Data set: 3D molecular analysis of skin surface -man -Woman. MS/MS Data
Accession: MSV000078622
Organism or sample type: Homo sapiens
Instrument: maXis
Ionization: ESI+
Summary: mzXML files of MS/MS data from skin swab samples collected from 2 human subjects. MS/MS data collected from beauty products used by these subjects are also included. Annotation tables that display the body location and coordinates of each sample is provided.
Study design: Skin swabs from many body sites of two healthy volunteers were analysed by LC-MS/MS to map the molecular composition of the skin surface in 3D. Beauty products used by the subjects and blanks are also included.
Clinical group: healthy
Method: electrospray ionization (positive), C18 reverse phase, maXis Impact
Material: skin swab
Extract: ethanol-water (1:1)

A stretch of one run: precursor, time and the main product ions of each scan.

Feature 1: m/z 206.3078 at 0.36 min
#MZ, rel. int.
95.0535, 77
100.9912, 62
146.9956, 70
151.0145, 75
159.0584, 80
161.0584, 80
170.0093, 92
188.0167, 62
188.0903, 92
188.1311, 100

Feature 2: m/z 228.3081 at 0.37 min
#MZ, rel. int.
98.9999, 81
113.9675, 97
128.9444, 73
150.0650, 90
167.0689, 94
177.0119, 69
198.1108, 92
211.1083, 100
219.0379, 73
226.0326, 87

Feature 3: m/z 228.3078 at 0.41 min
#MZ, rel. int.
94.0244, 66
118.9683, 66
128.9514, 74
138.1014, 87
182.0928, 63
185.0361, 100
186.9543, 69
191.0348, 74
204.9992, 76
209.0785, 69

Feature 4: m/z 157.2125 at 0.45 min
#MZ, rel. int.
100.9212, 53
113.0760, 100
139.0031, 45
153.9551, 74
154.9985, 52

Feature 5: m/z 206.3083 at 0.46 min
#MZ, rel. int.
102.0576, 85
114.1511, 100
131.0721, 85
141.0511, 100
155.9709, 75
169.9845, 71
170.1219, 88
179.0320, 69
188.0986, 65
188.1259, 87

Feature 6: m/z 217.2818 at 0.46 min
#MZ, rel. int.
128.9851, 90
144.9909, 78
157.0822, 83
176.9777, 95
177.9476, 67
183.1198, 76
199.1174, 88
199.9436, 74
208.1387, 100
214.9557, 72

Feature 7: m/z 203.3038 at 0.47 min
#MZ, rel. int.
101.0532, 90
112.9724, 91
121.0627, 76
144.0462, 78
144.0725, 83
157.0835, 71
175.0235, 98
175.0720, 86
184.0309, 100
195.0260, 97

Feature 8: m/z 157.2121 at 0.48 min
#MZ, rel. int.
110.0711, 100
111.1150, 73
112.0270, 63
112.9702, 54
117.9342, 99
118.9791, 64
135.9450, 71
140.0016, 77
141.0487, 51
148.0563, 76

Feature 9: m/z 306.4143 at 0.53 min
#MZ, rel. int.
75.0346, 68
113.0612, 91
131.0038, 70
132.1173, 100
167.0712, 89
175.0693, 88
215.0840, 68
220.1345, 81
263.0844, 68
286.2814, 60

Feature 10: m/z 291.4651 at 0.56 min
#MZ, rel. int.
116.1127, 16
160.0948, 18
160.1316, 100
161.1335, 17
197.0007, 19
203.1321, 16
229.1118, 16
235.0580, 18
266.8896, 17
289.2073, 15

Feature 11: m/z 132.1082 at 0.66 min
#MZ, rel. int.
74.8968, 62
101.0312, 100
111.0166, 87
113.9620, 65
116.1085, 63

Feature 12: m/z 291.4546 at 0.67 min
#MZ, rel. int.
142.1069, 29
151.0146, 23
156.9191, 27
158.9767, 21
160.0572, 23
160.1340, 100
180.9164, 17
212.1388, 26
247.1134, 18
279.7588, 17
